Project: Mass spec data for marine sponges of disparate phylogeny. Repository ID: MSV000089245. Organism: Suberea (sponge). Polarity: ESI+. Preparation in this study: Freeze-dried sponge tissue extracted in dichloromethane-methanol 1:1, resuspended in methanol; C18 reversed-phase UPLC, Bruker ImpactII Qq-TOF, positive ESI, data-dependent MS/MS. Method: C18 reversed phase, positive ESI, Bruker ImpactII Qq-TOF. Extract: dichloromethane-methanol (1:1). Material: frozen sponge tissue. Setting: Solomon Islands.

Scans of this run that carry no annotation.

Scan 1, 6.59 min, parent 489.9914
<peak_mz>82.0657 96.0567 97.0643 110.0724 111.0762 122.0732 124.0881 125.0919 127.0989 141.1148 167.0941 278.8859 294.8817 487.9968 489.9940</peak_mz>
<RelativeIntensity>2.65 19.34 10.71 38.55 2.03 3.72 100.00 6.26 2.62 20.01 26.54 3.96 2.44 34.11 80.37</RelativeIntensity>

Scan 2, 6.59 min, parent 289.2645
<peak_mz>79.0552 93.0711 95.0866 105.0704 107.0865 119.0866 121.1017 133.1023 246.2233 272.2390 287.2516 289.2663</peak_mz>
<RelativeIntensity>4.23 6.32 11.11 5.62 4.38 4.33 4.78 7.28 6.95 5.37 4.22 100.00</RelativeIntensity>

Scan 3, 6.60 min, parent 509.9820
<peak_mz>86.0611 96.0565 97.0634 110.0723 122.0722 124.0879 125.0909 141.1147 167.0940 168.0970 194.1053 292.8832 294.8812 296.8790 347.8721 506.9921 507.9877 509.9856</peak_mz>
<RelativeIntensity>2.77 15.12 5.06 10.68 2.73 76.32 10.15 18.73 31.27 5.00 3.41 4.12 10.27 19.20 3.04 20.09 100.00 23.66</RelativeIntensity>

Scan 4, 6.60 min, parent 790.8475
<peak_mz>102.0563 167.0941 278.8853 292.8835 294.8806 296.8798 369.3298 462.9901 463.0710 463.9937 464.9880 465.9919 466.9865 467.9897 619.0155 620.0128 788.8545 790.8527</peak_mz>
<RelativeIntensity>4.50 7.64 3.07 4.20 8.30 3.99 8.83 39.14 2.98 8.28 100.00 16.59 39.94 7.20 6.12 3.82 28.86 47.19</RelativeIntensity>

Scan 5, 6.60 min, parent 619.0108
<peak_mz>124.0879 167.0942 276.8882 278.8858 280.8841 292.8832 294.8812 296.8793 312.1212 318.1108 338.1374 350.1375 393.1439 420.1559 462.0735 463.0721 464.0713 619.0146</peak_mz>
<RelativeIntensity>15.95 33.03 19.59 45.68 20.74 53.52 100.00 49.05 12.57 22.99 23.17 43.68 37.65 13.15 37.89 63.87 32.93 49.90</RelativeIntensity>

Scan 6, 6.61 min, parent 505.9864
<peak_mz>82.0660 96.0565 97.0640 110.0721 122.0721 124.0879 125.0907 141.1144 142.1172 167.0938 168.0966 194.1051 292.8829 294.8807 296.8790 503.9902 505.9886</peak_mz>
<RelativeIntensity>3.33 27.10 8.90 18.80 4.51 100.00 8.80 34.64 2.31 48.97 4.02 7.42 10.16 20.61 9.43 49.68 93.75</RelativeIntensity>

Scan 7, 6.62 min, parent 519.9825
<peak_mz>110.0723 113.0718 114.0675 122.0719 124.0512 124.0877 138.0673 140.0824 155.0937 157.1091 167.0938 177.0668 183.0889 278.8852 292.8825 294.8805 296.8785 519.9841</peak_mz>
<RelativeIntensity>15.78 23.05 14.04 37.38 36.25 21.23 39.18 28.52 12.93 25.49 51.71 13.68 41.21 13.50 52.34 100.00 39.01 67.04</RelativeIntensity>

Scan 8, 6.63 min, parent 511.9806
<peak_mz>96.0564 97.0616 110.0721 122.0720 124.0877 125.0905 141.1143 142.1172 167.0936 168.0963 292.8824 294.8805 296.8788 297.8818 347.8712 508.9893 509.9882 511.9821</peak_mz>
<RelativeIntensity>14.86 4.92 10.16 5.76 59.77 29.83 15.19 8.60 22.33 12.79 6.02 14.62 16.43 8.25 3.14 100.00 36.01 11.02</RelativeIntensity>

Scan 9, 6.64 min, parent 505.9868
<peak_mz>82.0659 96.0564 97.0639 110.0721 122.0723 124.0879 125.0907 141.1143 142.1171 167.0938 168.0967 194.1049 292.8828 294.8807 296.8788 487.9782 503.9904 505.9893</peak_mz>
<RelativeIntensity>4.85 36.79 12.72 24.62 4.72 100.00 12.27 48.75 3.25 65.87 5.34 9.86 12.59 24.66 11.25 2.57 67.63 94.97</RelativeIntensity>

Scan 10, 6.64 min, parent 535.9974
<peak_mz>80.0504 96.0558 110.0722 122.0722 123.0755 138.0671 167.0937 292.8825 294.8809 296.8789 501.9748 502.9784 503.9731 504.9765 505.9716 506.9738 534.0021 536.0002</peak_mz>
<RelativeIntensity>10.50 2.44 14.04 100.00 6.78 25.66 4.29 2.92 5.54 2.77 25.71 4.87 53.17 9.93 24.35 4.02 2.56 4.59</RelativeIntensity>

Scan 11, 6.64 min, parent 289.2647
<peak_mz>81.0713 91.0547 93.0704 95.0866 105.0711 121.1023 246.2232 289.2653</peak_mz>
<RelativeIntensity>5.49 5.78 5.77 11.13 7.26 5.94 6.86 100.00</RelativeIntensity>

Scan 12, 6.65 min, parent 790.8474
<peak_mz>102.0561 124.0880 167.0939 294.8813 369.3289 450.0226 452.0230 462.9893 463.9926 464.9870 465.9904 466.9858 467.9886 786.9031 787.8660 787.9017 788.8530 790.8504</peak_mz>
<RelativeIntensity>3.30 2.38 5.89 3.36 6.03 2.88 2.63 39.23 8.75 100.00 18.26 42.82 6.48 2.27 2.95 2.82 31.03 49.41</RelativeIntensity>

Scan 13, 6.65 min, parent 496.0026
<peak_mz>72.0816 97.0776 98.0612 110.0717 114.1033 122.0722 124.0873 131.1303 157.1096 167.0940 278.8857 292.8825 294.8802 296.8784 492.9958 494.0071 496.0050</peak_mz>
<RelativeIntensity>4.69 5.31 21.61 12.77 9.35 5.07 9.78 9.80 13.12 19.97 4.23 12.18 26.64 11.41 4.49 42.97 100.00</RelativeIntensity>

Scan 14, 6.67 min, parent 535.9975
<peak_mz>80.0504 96.0558 110.0724 122.0724 123.0753 124.0881 138.0674 167.0941 292.8834 294.8815 501.9767 502.9796 503.9745 504.9774 505.9725 506.9757 534.0015 536.0015</peak_mz>
<RelativeIntensity>13.33 2.62 14.20 100.00 7.26 2.48 23.01 3.44 2.23 4.44 21.77 4.46 42.07 7.11 19.43 3.13 2.24 4.22</RelativeIntensity>

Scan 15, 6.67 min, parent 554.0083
<peak_mz>80.0504 98.0612 110.0725 122.0724 138.0674 139.0989 154.0986 197.1047 294.8811 501.9756 503.9739 505.9715 521.9845 534.0023 536.0005 537.9983 552.0127 554.0116</peak_mz>
<RelativeIntensity>8.88 7.18 20.89 100.00 7.87 13.23 6.65 7.70 9.67 12.33 24.52 10.20 9.15 16.93 33.13 16.64 16.04 32.35</RelativeIntensity>

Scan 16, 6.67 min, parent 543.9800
<peak_mz>96.0564 110.0730 122.0726 124.0880 138.0677 167.0943 168.0973 177.0676 276.8882 278.8869 280.8840 292.8832 294.8817 296.8801 343.1547 369.3288 541.9877 543.9830</peak_mz>
<RelativeIntensity>7.84 12.52 9.28 26.73 9.66 100.00 7.93 21.77 14.56 26.61 13.57 17.72 28.93 14.04 23.03 12.29 13.35 78.17</RelativeIntensity>

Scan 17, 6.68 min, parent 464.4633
<peak_mz>96.0570 102.0562 110.0723 124.0880 138.0672 141.1149 167.0942 168.0970 181.0733 185.1046 292.8830 294.8813 296.8798 376.9355 396.9623 422.9398 461.4140 464.4653</peak_mz>
<RelativeIntensity>5.27 5.54 9.72 37.08 8.47 12.73 100.00 9.15 12.05 8.09 6.67 10.02 7.02 4.68 7.60 5.70 6.37 7.82</RelativeIntensity>

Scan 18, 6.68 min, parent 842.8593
<peak_mz>96.0567 110.0723 122.0725 124.0881 154.1350 167.0941 168.0970 442.9388 444.9374 470.9339 472.9315 473.9352 474.9301 502.9608 504.9583 506.9561 840.8704 842.8646</peak_mz>
<RelativeIntensity>2.74 4.51 5.72 10.79 3.00 100.00 8.58 3.07 5.82 8.20 13.35 2.67 3.86 9.08 14.34 4.10 10.71 16.78</RelativeIntensity>

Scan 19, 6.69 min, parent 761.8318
<peak_mz>102.0558 276.8876 278.8856 280.8838 292.8826 294.8806 296.8787 374.9361 376.9341 378.9324 420.9417 422.9396 424.9377 447.9526 449.9507 451.9489 759.8367 761.8348</peak_mz>
<RelativeIntensity>67.19 31.67 73.39 27.42 34.16 74.56 30.62 39.79 92.48 35.42 45.24 100.00 39.38 32.37 76.76 29.91 48.12 80.13</RelativeIntensity>

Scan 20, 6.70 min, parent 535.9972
<peak_mz>80.0505 110.0720 122.0721 123.0750 124.0516 124.0875 138.0670 167.0936 292.8836 294.8804 296.8787 501.9752 502.9776 503.9734 504.9766 505.9710 506.9741 536.0002</peak_mz>
<RelativeIntensity>9.95 13.05 100.00 6.10 10.11 3.58 16.66 4.72 3.16 5.61 2.85 22.99 4.28 47.49 8.12 22.51 3.59 4.08</RelativeIntensity>

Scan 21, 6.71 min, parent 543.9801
<peak_mz>110.0724 124.0880 138.0671 167.0937 168.0961 177.0672 201.1031 217.0982 276.8878 278.8853 280.8832 292.8824 294.8801 296.8788 343.1537 369.3297 541.9850 543.9811</peak_mz>
<RelativeIntensity>12.34 37.55 8.40 100.00 7.61 24.85 7.79 8.00 12.77 26.76 11.11 12.28 24.88 17.31 16.74 7.26 17.61 71.44</RelativeIntensity>

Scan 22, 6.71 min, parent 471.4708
<peak_mz>70.0657 96.0563 97.0641 110.0719 116.0714 124.0877 125.0956 141.1142 167.0936 168.0970 194.1044 294.8801 364.9709 408.9734 410.9757 452.9677 454.9663 471.4719</peak_mz>
<RelativeIntensity>8.50 13.93 8.12 13.33 8.25 39.28 7.87 5.45 100.00 9.09 6.68 6.72 5.83 5.63 9.51 5.85 10.28 33.54</RelativeIntensity>

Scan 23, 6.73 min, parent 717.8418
<peak_mz>240.9740 242.9722 276.8869 278.8847 280.8828 292.8818 294.8797 296.8778 352.9693 376.9508 378.9486 379.9520 380.9468 403.9616 405.9597 699.8324 715.8447 717.8428</peak_mz>
<RelativeIntensity>4.84 4.57 11.55 27.12 10.29 18.55 42.07 17.03 6.42 14.49 33.67 4.33 13.13 4.47 10.45 4.75 61.28 100.00</RelativeIntensity>

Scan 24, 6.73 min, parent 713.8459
<peak_mz>224.9917 240.9744 276.8867 278.8847 280.8828 292.8816 294.8797 296.8779 350.9715 352.9698 376.9509 377.9548 378.9490 380.9472 403.9624 405.9601 697.8349 713.8469</peak_mz>
<RelativeIntensity>11.98 14.70 63.67 58.35 8.28 100.00 92.63 14.16 14.64 13.93 79.39 9.18 70.95 10.03 25.29 23.54 14.99 98.58</RelativeIntensity>

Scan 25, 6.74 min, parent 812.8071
<peak_mz>96.0564 110.0717 124.0875 167.0934 168.0960 369.3278 810.8113 812.8087</peak_mz>
<RelativeIntensity>3.87 3.17 14.88 100.00 8.42 3.68 9.28 14.88</RelativeIntensity>

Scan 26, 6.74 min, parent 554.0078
<peak_mz>96.0450 110.0719 122.0718 126.0663 136.0874 138.0667 139.0697 155.0932 181.0732 294.8801 296.8781 518.9738 519.9677 520.9701 521.9657 522.9688 552.0118 554.0094</peak_mz>
<RelativeIntensity>6.99 4.42 9.70 3.51 5.10 100.00 7.75 13.05 5.14 10.35 6.12 3.95 65.23 12.02 31.67 5.93 5.55 8.72</RelativeIntensity>

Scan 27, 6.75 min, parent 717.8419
<peak_mz>240.9743 242.9725 276.8870 278.8850 280.8831 292.8822 294.8800 296.8782 352.9698 376.9509 378.9489 379.9523 380.9472 403.9619 405.9597 699.8324 715.8448 717.8436</peak_mz>
<RelativeIntensity>5.50 5.57 15.08 34.01 13.78 24.73 52.78 22.34 8.36 17.92 40.45 5.22 15.31 5.20 12.27 5.22 74.41 100.00</RelativeIntensity>

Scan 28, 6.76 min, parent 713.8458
<peak_mz>224.9917 240.9742 276.8866 278.8847 280.8828 292.8818 294.8797 296.8779 350.9716 352.9698 376.9507 377.9539 378.9487 380.9472 403.9619 405.9597 697.8345 713.8467</peak_mz>
<RelativeIntensity>12.33 16.11 61.91 59.47 8.07 100.00 95.65 13.55 14.26 13.11 79.54 8.77 72.46 9.99 25.83 23.65 15.15 99.61</RelativeIntensity>

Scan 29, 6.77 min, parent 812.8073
<peak_mz>96.0560 110.0718 124.0875 167.0934 168.0962 369.3278 810.8105 812.8088</peak_mz>
<RelativeIntensity>4.08 2.69 15.25 100.00 9.30 2.86 9.40 13.38</RelativeIntensity>

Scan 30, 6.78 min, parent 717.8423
<peak_mz>240.9742 242.9722 276.8868 278.8848 280.8827 292.8819 294.8797 296.8777 352.9695 376.9508 378.9487 379.9524 380.9469 403.9618 405.9597 699.8322 715.8450 717.8436</peak_mz>
<RelativeIntensity>5.44 5.33 14.92 35.18 14.22 24.52 53.96 23.03 8.40 18.03 41.58 5.16 15.87 5.35 12.48 5.21 74.85 100.00</RelativeIntensity>

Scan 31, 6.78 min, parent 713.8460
<peak_mz>224.9917 240.9741 276.8866 278.8847 292.8817 293.8855 294.8797 296.8776 350.9716 352.9695 376.9505 377.9544 378.9487 380.9471 403.9616 405.9598 697.8342 713.8465</peak_mz>
<RelativeIntensity>11.66 15.52 59.72 57.57 99.71 8.29 93.55 13.76 14.26 14.28 76.37 8.94 74.07 9.99 25.63 22.71 14.84 100.00</RelativeIntensity>

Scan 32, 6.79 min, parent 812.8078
<peak_mz>96.0563 110.0718 124.0876 167.0935 168.0964 369.3285 810.8108 812.8083</peak_mz>
<RelativeIntensity>4.63 3.13 16.65 100.00 8.50 2.46 8.62 14.59</RelativeIntensity>

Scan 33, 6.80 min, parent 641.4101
<peak_mz>95.0608 113.0351 154.1345 155.1378 278.8853 292.8819 294.8801 296.8780 392.9095 394.9079 396.9054</peak_mz>
<RelativeIntensity>6.51 4.21 100.00 9.69 2.85 7.29 14.51 6.83 5.95 11.65 5.09</RelativeIntensity>

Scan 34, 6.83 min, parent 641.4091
<peak_mz>95.0610 113.0351 154.1346 155.1375 240.9743 276.8853 278.8849 292.8827 294.8804 296.8780 319.8755 392.9102 394.9080 396.9058</peak_mz>
<RelativeIntensity>10.65 5.21 100.00 8.91 2.23 2.15 3.31 10.05 18.41 8.53 3.21 6.13 11.70 5.43</RelativeIntensity>

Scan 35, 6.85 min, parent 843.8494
<peak_mz>167.0936 294.8799 399.9298 401.9288 427.9248 429.9237 442.9364 444.9351 445.9370 446.9357 447.9348 461.9491 470.9308 472.9294 474.9277 504.9559 841.8514 843.8500</peak_mz>
<RelativeIntensity>25.68 25.90 15.93 28.42 17.72 34.79 15.59 38.11 18.20 16.27 27.69 20.31 16.82 32.98 13.62 20.10 72.36 100.00</RelativeIntensity>

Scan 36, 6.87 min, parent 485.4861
<peak_mz>96.0560 97.0638 102.0550 110.0718 124.0872 125.0707 125.0896 141.1139 167.0931 168.0962 194.1042 437.0072 439.0060 440.0097 441.0045 464.9854 483.4876 485.4859</peak_mz>
<RelativeIntensity>13.34 4.68 4.35 14.75 41.72 3.19 3.47 3.67 100.00 8.42 4.56 14.17 28.22 4.71 15.59 4.83 6.34 37.21</RelativeIntensity>

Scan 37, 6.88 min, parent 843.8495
<peak_mz>167.0927 294.8794 399.9289 401.9275 427.9242 429.9232 431.9211 442.9368 444.9348 445.9374 446.9369 447.9343 461.9488 472.9295 478.9768 504.9559 841.8509 843.8495</peak_mz>
<RelativeIntensity>28.59 29.25 16.54 29.74 19.15 35.94 15.91 15.37 35.45 19.79 16.81 29.08 20.75 29.81 15.45 18.08 66.99 100.00</RelativeIntensity>

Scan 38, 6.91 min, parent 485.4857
<peak_mz>96.0564 97.0638 102.0556 110.0721 124.0876 141.1139 167.0934 168.0965 194.1037 294.8797 437.0088 439.0068 440.0110 441.0048 462.9897 464.9860 483.4895 485.4875</peak_mz>
<RelativeIntensity>12.99 4.78 3.02 11.30 39.55 5.93 100.00 8.01 5.09 4.13 13.32 29.30 4.88 13.87 2.91 5.29 5.47 39.14</RelativeIntensity>

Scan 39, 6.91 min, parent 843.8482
<peak_mz>167.0934 292.8824 294.8801 401.9280 427.9245 429.9237 431.9221 442.9360 444.9352 445.9373 446.9369 447.9354 461.9501 472.9301 478.9761 504.9555 841.8532 843.8512</peak_mz>
<RelativeIntensity>29.86 13.81 24.41 25.93 14.36 30.15 12.90 17.00 34.81 15.45 16.41 28.32 18.80 31.25 12.88 19.70 64.16 100.00</RelativeIntensity>

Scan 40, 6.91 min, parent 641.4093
<peak_mz>95.0609 113.0352 154.1344 155.1375 240.9736 278.8856 292.8822 294.8801 296.8777 319.8760 392.9100 394.9078 396.9061</peak_mz>
<RelativeIntensity>10.96 5.10 100.00 8.85 2.05 3.24 8.81 17.97 8.58 3.46 6.06 13.51 6.14</RelativeIntensity>

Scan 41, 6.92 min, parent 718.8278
<peak_mz>276.8867 278.8842 280.8655 282.8621 292.8818 294.8796 296.8778 318.9161 361.9223 376.9507 377.9539 378.9486 379.9518 380.9467 405.9595 715.8430 716.8294 718.8276</peak_mz>
<RelativeIntensity>8.00 23.52 14.56 5.37 9.68 26.56 13.28 4.50 5.39 32.71 5.40 80.13 10.83 34.94 4.61 24.54 64.94 100.00</RelativeIntensity>

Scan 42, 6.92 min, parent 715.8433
<peak_mz>197.9680 276.8867 278.8836 280.8646 292.8818 294.8795 296.8778 318.9164 359.9241 361.9216 376.9504 377.9539 378.9484 379.9518 380.9464 405.9600 713.8461 715.8435</peak_mz>
<RelativeIntensity>5.18 18.52 27.64 15.37 21.92 32.91 8.15 5.01 4.79 7.23 67.43 8.09 100.00 8.42 22.50 6.92 14.66 67.04</RelativeIntensity>

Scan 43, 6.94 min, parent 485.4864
<peak_mz>96.0561 102.0555 110.0720 124.0874 125.0902 141.1143 167.0933 168.0962 185.1042 294.8792 437.0088 439.0072 441.0049 462.9880 464.9859 466.9846 483.4876 485.4870</peak_mz>
<RelativeIntensity>8.73 2.55 7.06 39.18 2.90 8.97 100.00 7.50 2.49 3.53 7.03 16.15 6.30 4.19 7.50 2.93 3.01 19.59</RelativeIntensity>

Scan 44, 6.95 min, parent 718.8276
<peak_mz>276.8866 278.8839 280.8650 282.8619 292.8819 294.8796 296.8778 318.9163 361.9221 376.9505 377.9537 378.9485 379.9518 380.9466 381.9500 715.8421 716.8287 718.8270</peak_mz>
<RelativeIntensity>6.57 17.16 14.43 5.40 6.94 18.08 8.52 3.83 5.54 30.62 5.12 71.68 9.74 31.40 3.73 17.05 64.40 100.00</RelativeIntensity>

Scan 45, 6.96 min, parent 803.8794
<peak_mz>102.0555 117.0788 130.0865 437.0057 439.0055 441.0033 462.9871 463.9904 464.9851 465.9883 466.9832 467.9868 491.9960 493.9939 507.9917 800.8687 801.8796 803.8768</peak_mz>
<RelativeIntensity>5.32 2.84 3.44 3.20 6.74 2.67 48.27 8.54 100.00 16.35 36.65 4.94 5.18 2.25 3.30 5.79 21.47 35.91</RelativeIntensity>

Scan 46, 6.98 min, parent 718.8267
<peak_mz>276.8869 278.8844 280.8654 282.8623 292.8820 294.8799 296.8781 318.9166 361.9225 376.9511 377.9543 378.9491 379.9521 380.9471 381.9501 715.8429 716.8295 718.8279</peak_mz>
<RelativeIntensity>5.80 15.95 14.69 5.58 6.62 16.55 7.98 3.85 5.27 31.52 4.70 73.93 10.80 31.08 4.00 14.70 64.89 100.00</RelativeIntensity>

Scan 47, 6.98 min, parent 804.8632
<peak_mz>102.0554 117.0790 462.9880 463.9912 464.9861 465.9891 466.9842 467.9872 800.8680 801.8785 802.8661 804.8643</peak_mz>
<RelativeIntensity>2.86 2.22 40.38 8.18 100.00 17.14 39.26 6.18 2.59 5.64 37.43 57.08</RelativeIntensity>

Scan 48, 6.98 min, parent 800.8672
<peak_mz>102.0554 117.0789 130.0868 439.0064 462.9880 463.9912 464.9861 465.9892 466.9844 800.8690</peak_mz>
<RelativeIntensity>3.30 2.95 2.72 2.73 91.36 15.60 100.00 12.60 18.58 20.54</RelativeIntensity>

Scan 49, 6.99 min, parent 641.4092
<peak_mz>95.0608 113.0352 154.1344 155.1375 278.8848 292.8820 294.8797 296.8777 319.8761 392.9093 394.9073 396.9056</peak_mz>
<RelativeIntensity>10.50 4.98 100.00 8.81 2.91 7.68 15.28 7.46 3.09 7.37 14.48 7.31</RelativeIntensity>

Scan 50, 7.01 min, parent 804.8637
<peak_mz>102.0557 117.0790 130.0869 439.0058 462.9879 463.9911 464.9859 465.9891 466.9841 467.9870 491.9967 800.8702 801.8798 802.8671 804.8649</peak_mz>
<RelativeIntensity>4.09 3.23 2.76 3.50 43.33 9.21 100.00 19.68 43.58 7.13 3.12 2.21 10.12 33.72 51.56</RelativeIntensity>

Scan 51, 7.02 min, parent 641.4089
<peak_mz>95.0609 113.0350 154.1344 155.1376 240.9731 278.8849 292.8821 294.8801 296.8778 319.8754 392.9097 394.9073 395.9099 396.9062</peak_mz>
<RelativeIntensity>11.32 5.75 100.00 8.72 2.05 3.14 7.77 14.81 7.15 3.04 7.68 14.70 2.01 7.21</RelativeIntensity>

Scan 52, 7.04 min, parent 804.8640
<peak_mz>102.0552 117.0788 130.0867 439.0065 462.9872 463.9908 464.9854 465.9883 466.9833 467.9866 800.8672 801.8784 802.8653 804.8637</peak_mz>
<RelativeIntensity>3.35 2.40 2.55 2.11 43.55 8.93 100.00 18.79 43.26 6.98 2.13 5.67 33.64 51.12</RelativeIntensity>

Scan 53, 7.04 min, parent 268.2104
<peak_mz>79.0546 91.0544 93.0702 95.0856 96.0561 105.0704 110.0717 121.1016 124.0874 167.0931 168.0962 178.1591 192.1752 224.1519 268.2105</peak_mz>
<RelativeIntensity>2.34 4.40 2.35 2.80 9.56 2.10 3.04 4.83 24.78 100.00 8.28 2.09 4.35 2.11 32.67</RelativeIntensity>

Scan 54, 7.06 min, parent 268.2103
<peak_mz>79.0551 91.0547 93.0702 95.0859 96.0560 105.0698 110.0719 121.1014 124.0874 131.0855 141.1139 167.0932 168.0961 192.1753 224.1518 260.1985 268.2101</peak_mz>
<RelativeIntensity>2.58 4.06 2.78 3.67 9.50 2.54 3.52 4.71 25.83 2.04 2.06 100.00 7.65 5.09 2.53 2.43 30.54</RelativeIntensity>

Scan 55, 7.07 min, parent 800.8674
<peak_mz>102.0552 130.0864 462.9868 463.9903 464.9849 465.9882 466.9832 800.8665</peak_mz>
<RelativeIntensity>2.56 2.58 92.04 15.19 100.00 12.66 18.05 21.39</RelativeIntensity>

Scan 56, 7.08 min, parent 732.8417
<peak_mz>72.0813 154.1342 167.0935 276.8877 278.8843 280.8813 292.8824 294.8792 296.8774 390.9662 391.9691 392.9640 393.9668 394.9619 395.9649 729.8578 730.8428 732.8419</peak_mz>
<RelativeIntensity>15.78 14.39 5.88 2.87 7.27 4.17 4.85 12.27 6.27 40.97 5.90 100.00 12.34 39.31 4.70 9.22 46.97 68.02</RelativeIntensity>

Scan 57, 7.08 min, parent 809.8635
<peak_mz>102.0551 117.0787 130.0872 167.0933 463.9911 464.9849 465.9884 466.9832 467.9865 468.9888 805.8671 806.8608 807.8643 809.8622</peak_mz>
<RelativeIntensity>3.54 2.17 2.25 2.86 2.28 64.65 23.49 100.00 23.61 3.27 15.95 82.23 31.76 7.39</RelativeIntensity>

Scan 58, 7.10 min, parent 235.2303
<peak_mz>214.2071 235.2294</peak_mz>
<RelativeIntensity>4.09 100.00</RelativeIntensity>

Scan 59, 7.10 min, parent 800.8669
<peak_mz>102.0553 117.0785 130.0864 167.0930 294.8791 439.0053 462.9862 463.9899 464.9841 465.9876 466.9826 800.8653</peak_mz>
<RelativeIntensity>3.96 2.82 3.24 2.23 2.21 2.41 88.33 14.66 100.00 12.99 17.72 19.34</RelativeIntensity>

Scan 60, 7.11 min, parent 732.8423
<peak_mz>72.0809 154.1344 167.0926 278.8838 280.8806 292.8804 294.8794 296.8776 390.9650 391.9692 392.9633 393.9664 394.9614 395.9662 729.8573 730.8426 732.8405</peak_mz>
<RelativeIntensity>19.31 4.43 5.56 5.49 2.44 2.67 7.54 3.93 40.80 7.22 100.00 13.43 39.99 4.70 6.26 49.80 71.63</RelativeIntensity>

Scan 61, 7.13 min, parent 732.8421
<peak_mz>72.0813 154.1347 167.0933 276.8853 278.8839 280.8639 292.8805 294.8785 296.8776 390.9651 391.9690 392.9637 393.9674 394.9617 395.9646 729.8565 730.8430 732.8411</peak_mz>
<RelativeIntensity>20.04 4.60 5.40 3.01 5.14 2.85 4.74 9.44 5.79 43.55 6.59 100.00 14.21 39.92 6.21 6.67 48.61 72.90</RelativeIntensity>

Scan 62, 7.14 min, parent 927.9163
<peak_mz>96.0561 124.0872 141.1135 167.0928 168.0957 925.9177 927.9155</peak_mz>
<RelativeIntensity>2.37 13.01 12.57 100.00 7.74 4.02 6.46</RelativeIntensity>

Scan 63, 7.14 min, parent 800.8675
<peak_mz>102.0554 117.0789 130.0861 167.0932 292.8818 294.8790 296.8778 437.0067 439.0057 462.9868 463.9889 464.9847 465.9879 466.9832 491.9944 800.8658</peak_mz>
<RelativeIntensity>4.42 3.43 3.25 5.42 3.26 4.61 2.35 2.27 3.35 91.55 14.28 100.00 11.92 17.53 2.03 19.37</RelativeIntensity>

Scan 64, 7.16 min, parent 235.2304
<peak_mz>214.2067 235.2299</peak_mz>
<RelativeIntensity>3.55 100.00</RelativeIntensity>

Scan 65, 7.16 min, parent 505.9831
<peak_mz>96.0560 97.0638 110.0717 122.0716 123.0789 124.0872 128.0709 141.1141 167.0931 181.0726 194.1041 268.2101 268.7113 292.8812 294.8795 296.8773 503.9885 505.9862</peak_mz>
<RelativeIntensity>16.99 8.20 24.95 14.44 7.01 94.14 36.67 25.98 100.00 10.01 11.77 32.84 10.39 26.15 48.29 23.63 36.99 72.12</RelativeIntensity>

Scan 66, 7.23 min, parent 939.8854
<peak_mz>96.0558 110.0712 124.0869 141.1137 167.0925 168.0956 185.1031 194.1038 937.8818 939.8815</peak_mz>
<RelativeIntensity>4.02 4.13 19.71 8.56 100.00 6.92 2.73 2.66 6.22 10.26</RelativeIntensity>

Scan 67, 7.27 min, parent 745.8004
<peak_mz>124.0865 167.0922 200.9542 202.9522 227.9412 229.9392 244.9671 278.8821 280.8638 294.8779 323.8856 325.8839 327.8817 376.9312 391.8942 406.9775 743.7966 745.7981</peak_mz>
<RelativeIntensity>9.62 32.06 23.10 23.40 29.64 22.92 12.30 11.86 12.51 16.10 43.73 100.00 35.67 9.78 24.49 12.05 9.58 14.82</RelativeIntensity>

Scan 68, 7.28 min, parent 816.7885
<peak_mz>124.0869 126.1031 167.0921 278.8465 292.8793 294.8773 296.8770 321.8727 377.8777 407.9055 409.9061 417.8895 418.8932 419.8869 420.8905 421.8847 437.8966</peak_mz>
<RelativeIntensity>6.63 8.11 27.12 6.49 10.71 16.67 9.36 5.74 6.40 5.26 9.58 41.04 6.49 100.00 10.40 37.84 6.95</RelativeIntensity>

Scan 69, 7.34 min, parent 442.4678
<peak_mz>96.0564 110.0716 124.0871 141.1136 167.0928 168.0956 292.8811 294.8795 295.8833 296.8766 369.3256 442.4665</peak_mz>
<RelativeIntensity>3.58 4.58 24.10 5.33 100.00 8.33 14.59 29.96 3.42 14.73 3.36 5.71</RelativeIntensity>

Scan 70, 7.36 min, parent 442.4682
<peak_mz>96.0552 110.0713 124.0871 141.1136 167.0930 168.0952 224.1511 291.8563 292.8807 294.8788 296.8770 442.4661</peak_mz>
<RelativeIntensity>4.40 3.71 22.52 7.79 100.00 9.49 4.91 3.51 17.05 32.69 13.92 5.94</RelativeIntensity>

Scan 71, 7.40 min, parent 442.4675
<peak_mz>96.0562 124.0872 140.1185 141.1139 167.0930 168.0963 224.1514 227.9427 229.9397 278.8666 280.8631 282.8615 291.8560 292.8809 294.8795 296.8768 425.9539 442.4664</peak_mz>
<RelativeIntensity>3.85 21.64 3.53 15.39 100.00 8.75 4.75 4.63 4.14 5.55 7.50 4.31 3.69 14.69 28.74 13.64 4.56 6.81</RelativeIntensity>

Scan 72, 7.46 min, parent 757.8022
<peak_mz>291.8785 292.8809 293.8838 294.8787 295.8815 296.8768 297.8801 319.9086 390.9299 392.9267 394.9254</peak_mz>
<RelativeIntensity>2.05 42.92 4.98 100.00 8.60 39.06 3.10 2.03 2.77 7.31 2.64</RelativeIntensity>

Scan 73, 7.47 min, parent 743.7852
<peak_mz>143.0448 250.9934 252.9917 264.8676 278.8647 280.8634 282.8613 291.8799 319.9105 331.9094 386.8981 388.8955 390.9014 390.9270 392.9262 393.9288 394.9250 406.9062</peak_mz>
<RelativeIntensity>15.10 17.32 16.82 25.49 20.68 54.25 18.91 18.07 20.14 14.05 14.69 40.75 14.75 41.43 100.00 15.72 40.53 23.34</RelativeIntensity>

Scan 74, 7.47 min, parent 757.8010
<peak_mz>292.8803 293.8838 294.8783 295.8818 296.8763 297.8794 319.9094 390.9276 392.9262 394.9246</peak_mz>
<RelativeIntensity>43.48 4.83 100.00 8.44 40.45 3.39 2.47 2.33 6.77 2.60</RelativeIntensity>
